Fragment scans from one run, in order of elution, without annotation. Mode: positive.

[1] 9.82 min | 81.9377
76.486 999
71.488 708
81.936 580
76.521 68

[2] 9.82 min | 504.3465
504.349 999
84.081 549
81.071 524
435.778 457
485.283 400
127.073 375
442.899 301
414.861 301
424.863 280
416.840 215
389.908 211
341.240 196
419.675 191
408.294 182
285.238 180
349.179 178
382.798 175
325.723 130
312.337 94
454.801 79
274.232 79
447.956 75
106.077 56
84.106 45
341.273 45
246.132 31
435.881 30
285.281 28

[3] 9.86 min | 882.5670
882.565 999
879.724 82
878.864 63
863.537 62
467.346 57
854.709 51
299.204 49
827.747 39
863.705 38
184.167 38
166.158 27
499.300 22
785.069 19
217.952 17
852.390 16
298.196 14
834.593 14
878.006 14
866.740 13
878.513 13
878.074 13
870.206 12
327.224 11
879.843 11
877.062 11
877.398 9
819.735 9
782.476 8

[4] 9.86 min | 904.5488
904.548 999
184.170 287
892.505 121
444.028 94
883.003 90
82.945 86
887.686 85
381.178 53
836.593 53
870.006 50
574.241 47
856.692 44
886.772 43
859.687 39
858.584 39
887.813 32
750.529 31
757.385 30
886.642 28
757.349 28
840.690 27
160.071 24
890.821 22
601.789 21
80.946 19
328.982 19
861.348 17
467.396 16

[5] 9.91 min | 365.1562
365.158 999
233.070 864
202.105 405
123.115 294
215.056 287
341.244 243
143.096 233
72.080 222
354.806 209
145.016 209
81.069 194
236.070 182
347.170 174
243.142 163
321.117 155
111.080 137
294.172 130
233.162 120
112.045 118
278.096 113
324.217 109
349.121 105
247.138 103
325.129 102
282.880 99
246.128 95
229.245 91
236.088 82

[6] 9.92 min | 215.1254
215.124 999
99.042 741
84.086 460
97.062 446
140.916 411
134.006 370
128.045 336
144.066 283
84.103 91
137.964 65
140.996 62
99.080 41

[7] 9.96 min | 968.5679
968.564 999
367.257 118
889.556 76
768.449 70
898.506 52
952.987 35
925.489 32
851.534 25
639.747 21
928.081 20
544.654 20
889.614 18
640.425 18
924.494 17
686.762 16
913.389 16
925.519 15
384.341 13
768.507 13
311.039 13
963.377 11
598.062 8
783.930 7
561.108 7
898.613 5

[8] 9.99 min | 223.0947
111.968 999
126.056 899
137.962 884
202.105 779
84.080 716
103.031 676
85.085 555
206.044 524
70.958 477
102.093 443
164.872 420
156.887 378
150.023 352
84.960 337
99.045 334
155.932 143
96.940 130
84.097 104
85.953 80
112.028 49
157.908 49
103.078 45
206.088 40
70.981 37
126.121 31

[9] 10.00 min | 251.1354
251.137 999
123.113 891
84.079 816
145.046 574
86.059 528
80.026 471
121.075 460
207.985 427
102.091 346
202.108 346
208.025 256
74.973 177
182.019 92
208.051 87
80.047 82
203.882 77
202.142 74
84.119 58
145.091 34
123.162 29

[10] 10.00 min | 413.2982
140.141 999
413.299 950
277.036 596
123.118 498
82.074 419
84.080 409
284.690 407
227.024 400
82.945 358
145.049 319
235.098 299
347.071 283
102.088 282
358.142 277
169.094 261
226.898 240
306.166 215
397.148 196
341.242 179
95.083 148
327.198 126
97.061 122
352.974 108
348.120 107
390.168 106
201.168 99
216.121 86
327.217 69

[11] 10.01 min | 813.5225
813.521 999
84.081 306
170.152 221
595.343 160
734.484 159
741.579 111
735.887 110
745.900 97
811.751 90
229.150 88
268.126 84
317.201 70
723.565 66
647.702 53
699.564 49
586.377 47
796.730 42
455.336 41
811.806 39
802.495 39
453.777 32
646.125 32
714.722 31
597.953 30
723.807 29
471.807 29
290.987 25
595.469 24

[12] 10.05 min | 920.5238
920.531 999
834.592 569
916.855 531
90.977 269
152.055 241
869.145 191
540.559 186
358.219 182
891.120 135
694.813 131
597.908 119
890.242 97
917.589 86
330.715 76
891.317 74
917.378 69
807.351 61
823.566 55
850.904 54
905.159 54
459.167 53
756.785 51
916.978 44
918.897 41
850.562 40
867.465 37
355.761 34
855.925 33

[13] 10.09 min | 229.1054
152.903 999
84.960 879
172.931 859
140.982 823
152.116 468
186.110 393
127.076 244
71.928 238
96.962 236
61.887 166
195.059 108
141.018 87
172.972 77
152.965 48
172.989 47
200.828 37

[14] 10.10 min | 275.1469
84.081 999
85.064 981
115.004 894
173.047 894
112.991 803
74.059 755
275.146 667
229.073 622
231.085 542
122.083 541
93.071 410
96.995 400
145.048 400
230.174 391
101.026 296
116.068 295
199.063 220
202.108 196
123.115 137
113.992 112
232.094 110
199.856 76
111.874 62
85.105 56
231.172 53

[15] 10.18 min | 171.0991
96.960 999
101.940 919
145.047 526
90.903 415
100.930 367
89.940 242
147.052 231
83.948 204
70.959 171
114.939 120
73.944 92
100.988 86
97.968 76
85.946 57
145.086 36

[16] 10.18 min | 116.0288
72.078 999
72.936 988
72.985 571
75.003 218

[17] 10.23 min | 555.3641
555.363 999
216.122 175
217.125 145
467.188 133
298.199 125
341.243 124
526.344 112
358.080 103
123.114 84
372.941 81
410.142 72
226.946 72
301.209 70
90.976 52
99.041 50
166.154 48
399.764 44
438.125 40
216.173 36
519.926 36
482.771 35
361.221 34
357.922 29
540.881 28
382.128 21
298.233 20
417.479 19
423.320 15

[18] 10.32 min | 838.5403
838.540 999
791.401 218
166.155 179
793.574 99
805.112 73
726.479 62
425.319 58
803.964 55
671.719 50
721.946 41
299.204 39
627.269 38
823.216 36
210.048 27
672.007 27
647.821 25
726.572 25
804.500 22
835.045 21
595.586 21
659.670 20
676.027 20

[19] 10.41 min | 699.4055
699.403 999
284.187 76
485.280 55
216.118 53
298.201 41
285.183 39
499.301 31
328.151 29
432.784 28
500.299 25
508.700 24
652.208 23
123.115 22
669.939 22
599.392 17
525.312 17
484.858 14
486.278 13
643.525 11
217.125 10
144.166 10
499.996 10
616.832 9
575.452 9
402.216 9
663.639 9
696.213 8
670.944 8

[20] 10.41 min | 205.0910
130.886 999
100.988 758
135.009 531
81.069 520
134.915 426
145.016 318
124.110 230
96.940 208
62.058 165
144.014 84
130.933 60
134.965 39
101.029 36
135.053 35

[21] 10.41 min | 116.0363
96.994 999
86.021 871
68.953 499
74.931 320
76.927 303
72.079 233
72.987 225
68.975 67
86.061 63
68.988 44
97.038 44

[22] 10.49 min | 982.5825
982.582 999
499.297 104
284.188 103
227.067 76
909.221 69
851.694 61
485.289 58
202.106 57
541.158 44
311.195 38
919.048 34
748.503 31
909.010 31
939.459 28
835.637 28
570.102 27
920.733 27
885.799 26
887.541 25
939.342 24
826.762 23
455.164 22
448.318 21
842.300 21
485.883 20
261.050 20
931.732 19
326.230 17

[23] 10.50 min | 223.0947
149.024 999
141.935 509
97.946 499
137.962 268
133.908 260
91.053 232
183.034 205
96.936 180
138.963 156
156.889 147
192.997 134
112.989 116
150.986 102
84.957 52
182.960 50
201.880 49
138.160 43

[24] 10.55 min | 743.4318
743.430 999
298.200 201
217.121 111
328.211 106
552.976 82
82.946 69
578.416 64
500.302 64
499.299 50
677.239 49
354.163 49
672.908 45
246.132 43
602.252 39
555.956 38
443.973 26
311.077 24
592.885 24
654.696 24
706.911 19
655.938 17
512.998 16
688.768 15
740.109 14
727.218 14
329.217 13
726.075 13

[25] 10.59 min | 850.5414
850.539 999
110.098 110
685.814 50
581.369 45
653.634 42
662.658 39
671.781 35
189.050 31
842.740 31
807.816 30
207.956 29
774.916 27
770.669 26
770.031 25
576.245 23
807.055 23
769.461 23
709.854 21
788.815 20
626.877 20
808.799 19
795.483 17
561.698 16
836.243 14
808.463 14
817.435 12
835.667 12
834.033 12

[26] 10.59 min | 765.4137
765.413 999
216.922 177
298.197 136
521.024 136
246.114 115
611.384 114
558.897 110
184.133 102
279.115 89
630.907 88
635.381 84
686.733 82
218.920 72
581.371 67
582.384 65
589.951 63
675.810 57
581.389 50
543.139 43
756.029 39
517.221 39
746.816 37
574.742 32
582.987 32
574.893 29
721.180 27
752.703 26
742.269 26

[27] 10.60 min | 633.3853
633.387 999
526.829 202
216.123 189
526.324 184
202.106 166
426.279 158
432.785 145
184.171 134
533.828 134
601.389 131
392.236 112
81.066 94
285.185 90
496.958 88
484.788 87
241.138 80
343.875 76
467.816 68
433.274 59
597.163 59
217.121 58
543.000 53
576.382 53
486.275 52
589.078 47
567.669 46
298.199 44
436.114 43

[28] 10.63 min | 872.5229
872.524 999
90.975 185
181.072 169
216.926 147
817.649 141
195.099 140
816.916 138
803.362 116
180.068 98
538.809 93
843.593 83
222.221 78
869.572 71
749.801 71
869.335 66
789.621 65
625.981 65
745.106 65
96.916 61
856.913 57
769.644 52
684.320 52
819.513 50
637.970 43
858.870 40
679.087 37
821.399 37
734.370 33

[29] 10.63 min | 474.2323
216.122 999
123.118 303
217.125 241
474.233 207
159.065 184
242.138 137
81.069 105
451.803 86
176.092 80
202.106 65
145.050 59
382.813 57
124.122 55
353.754 50
298.201 49
285.186 49
412.942 48
428.279 45
335.224 42
74.060 41
284.184 40
69.034 38
104.060 36
217.171 32

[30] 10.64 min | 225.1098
123.118 999
143.093 919
69.068 500
99.043 404
84.089 402
184.042 313
197.076 304
87.028 292
124.005 258
89.059 219
134.097 212
90.976 202
156.867 189
215.045 182
163.109 169
157.889 168
84.079 165
183.085 153
202.108 112
138.962 104
146.961 69
209.766 42
143.144 38
89.078 32

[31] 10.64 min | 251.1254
123.116 999
86.061 590
202.104 499
84.081 483
251.126 420
162.071 220
228.035 123
202.870 122
216.921 118
68.990 102
171.008 97
248.990 68
69.000 50
228.050 37

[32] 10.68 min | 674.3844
674.386 999
170.153 472
70.065 278
183.160 274
473.797 151
483.342 146
400.197 145
586.658 131
560.910 128
667.301 105
584.350 104
425.278 99
658.907 99
659.444 98
593.823 91
610.395 90
557.798 85
432.779 76
644.000 61
514.254 57
533.605 56
631.674 49
70.083 49
589.353 48
467.351 45
569.371 45
630.929 42
540.909 42

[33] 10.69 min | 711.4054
711.407 999
673.773 170
690.883 134
629.327 122
478.842 115
585.215 108
683.176 107
522.138 86
379.070 84
644.993 78
630.327 76
668.686 75
645.345 75
613.019 70
628.786 57
631.710 54
510.072 52
645.083 52
666.934 48
315.050 46
566.912 44
483.063 41
665.770 41
466.923 40
455.388 39
550.827 38
312.239 34
690.258 33

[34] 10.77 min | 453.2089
453.210 999
348.235 204
405.905 199
259.082 170
84.079 152
311.080 146
166.159 140
330.085 134
145.045 126
141.147 125
356.313 105
140.144 103
189.042 101
100.988 89
336.695 83
286.168 80
402.212 79
202.108 66
436.774 65
417.913 51
289.107 49
277.259 45
288.950 39
407.150 32
435.221 31
408.337 31
346.338 30
102.077 21

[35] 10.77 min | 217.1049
217.104 999
62.982 712
122.065 414
136.928 328
202.158 260
121.074 258
103.096 251
84.958 234
173.063 183
111.043 128
142.907 123
115.973 108
86.090 82
122.087 75
155.138 70
173.082 65
140.870 47
121.111 47
138.078 42
136.964 31
122.121 23
202.186 23

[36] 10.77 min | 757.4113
757.410 999
216.120 119
90.976 87
691.192 83
494.782 72
217.125 56
696.719 51
499.287 49
184.168 47
335.668 40
583.767 38
499.315 37
707.756 33
714.899 30
546.394 26
214.121 24
295.340 23
298.201 22
591.134 20
260.781 20
262.025 19
682.682 16
741.422 15
742.402 14
651.213 13
685.400 12
721.094 12
755.786 12

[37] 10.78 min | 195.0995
195.097 999
92.965 642
122.949 487
136.992 422
68.962 273
108.908 190
159.119 79

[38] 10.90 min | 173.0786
96.960 999
101.942 773
97.969 765
129.933 498
85.944 481
111.045 448
113.103 376
92.898 311
131.932 282
79.051 194
102.102 173
112.977 95
101.085 51
131.962 46
101.127 45
138.951 45
92.925 42
135.923 34

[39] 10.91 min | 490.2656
123.116 999
490.261 773
173.128 771
313.207 634
84.080 607
166.156 605
328.197 549
367.256 519
232.867 478
182.151 472
391.740 454
362.758 450
406.794 432
143.095 415
159.062 396
313.866 357
435.233 348
245.145 339
342.877 332
311.061 316
188.127 297
329.752 273
272.219 262
294.223 229
442.792 224
354.944 212
149.065 208
238.068 191

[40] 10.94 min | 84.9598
81.937 999
64.867 184
64.874 132

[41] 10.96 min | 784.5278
784.528 999
81.069 384
270.206 315
510.336 209
688.968 175
632.828 169
660.709 149
752.973 141
302.198 129
82.947 124
740.977 109
723.796 93
498.323 89
631.496 85
316.900 75
652.007 73
538.800 65
730.760 60
749.786 58
463.223 58
339.346 56
334.999 54
765.895 50
782.243 44
514.072 44
686.541 43
650.900 39
632.876 35

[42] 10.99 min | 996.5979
996.596 999
216.124 198
886.244 87
726.713 74
581.378 72
929.764 66
917.610 55
962.422 51
949.181 51
970.658 46
952.466 44
84.076 43
964.643 41
955.286 38
608.926 30
893.554 29
888.186 26
876.825 24
892.678 24
718.743 24
917.657 23
908.666 21
582.913 21
868.593 20
726.796 20
699.398 19
860.561 18
243.113 17

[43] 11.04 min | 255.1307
123.118 999
83.084 611
185.004 488
161.960 485
208.131 474
145.048 469
72.043 394
91.056 292
237.126 259
183.858 250
82.943 240
148.085 167
184.855 146
67.015 142
241.152 140
139.004 134
140.913 121
152.036 107
87.042 85
113.006 71
125.021 66
215.130 60
203.110 48
208.267 44
162.022 34
208.196 32

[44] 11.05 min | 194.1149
122.969 999
136.931 590
81.069 559
124.964 339
134.892 287
134.126 270
118.001 200
173.833 198
135.117 193
123.003 100
67.946 86
136.976 71
134.075 63

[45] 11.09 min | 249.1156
84.079 999
189.043 944
202.105 867
249.112 775
160.083 765
123.116 632
99.041 610
145.018 599
220.860 566
193.083 480
82.074 450
188.819 439
215.056 433
131.048 420
114.986 307
195.027 252
139.004 132
205.091 121
84.103 104
131.069 104
111.149 85
182.131 72
181.985 67
193.115 62
232.156 61
182.183 40
188.887 35

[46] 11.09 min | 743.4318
743.429 999
684.661 246
611.384 231
628.832 186
572.859 182
132.101 170
727.614 151
697.670 130
361.171 117
658.607 76
632.033 69
361.911 63
443.906 57
557.238 50
677.768 49
601.615 47
575.268 45
677.964 43
683.082 42
470.485 39
611.136 38
610.702 34
170.216 33
535.107 31
689.782 27
689.919 26
288.790 22
697.736 22

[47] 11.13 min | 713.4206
713.421 999
216.123 219
298.201 211
217.127 49
569.804 38
695.587 34
622.842 33
631.682 28
668.020 28
535.777 25
698.824 24
683.212 23
676.779 23
599.004 19
677.729 19
510.994 18
499.308 17
559.755 17
323.992 17
95.913 15
245.148 14
501.302 13
299.203 13
699.171 12
284.177 12
433.162 11
631.721 11
124.113 9

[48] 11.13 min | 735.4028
735.401 999
581.381 217
298.199 204
554.351 98
295.110 96
582.379 75
658.330 74
124.118 63
84.080 62
459.209 61
595.807 53
687.623 49
631.841 46
115.039 39
581.734 38
650.355 38
697.319 36
298.753 33
715.958 28
626.964 26
641.086 26
530.955 25
630.759 22
582.148 22
581.899 22
652.748 18
216.134 15
673.298 15

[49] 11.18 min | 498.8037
123.116 999
216.123 899
498.805 773
392.248 580
217.127 491
159.063 447
285.183 440
391.747 408
284.186 389
318.186 386
102.091 369
242.137 347
457.243 301
79.052 244
384.817 240
247.074 205
392.740 202
302.198 195
416.226 193
424.306 185
483.557 185
351.175 150
401.020 143
141.053 143
354.258 141
444.922 129
261.127 121
355.167 119

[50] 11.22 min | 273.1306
273.134 999
84.078 727
116.069 639
81.069 633
138.091 532
238.868 510
135.078 362
201.888 347
123.119 343
214.015 342
90.977 323
198.065 312
205.134 290
225.959 273
84.959 261
158.924 230
99.043 200
151.110 184
145.044 178
113.907 148
238.896 103
123.150 56
84.116 48
135.114 44
138.119 33
198.135 30
151.136 29
190.114 22

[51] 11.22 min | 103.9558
60.043 999
62.981 660
89.015 395
64.974 383
63.018 32
60.088 31

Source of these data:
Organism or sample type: Homo sapiens
MS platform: 6540 Q-TOF LC/MS
Preparation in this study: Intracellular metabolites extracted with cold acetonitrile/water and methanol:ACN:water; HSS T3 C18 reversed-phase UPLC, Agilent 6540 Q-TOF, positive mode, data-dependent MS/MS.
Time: 16 h
Material: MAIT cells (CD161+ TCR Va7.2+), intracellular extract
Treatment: IL-12/IL-18 cytokines
Study: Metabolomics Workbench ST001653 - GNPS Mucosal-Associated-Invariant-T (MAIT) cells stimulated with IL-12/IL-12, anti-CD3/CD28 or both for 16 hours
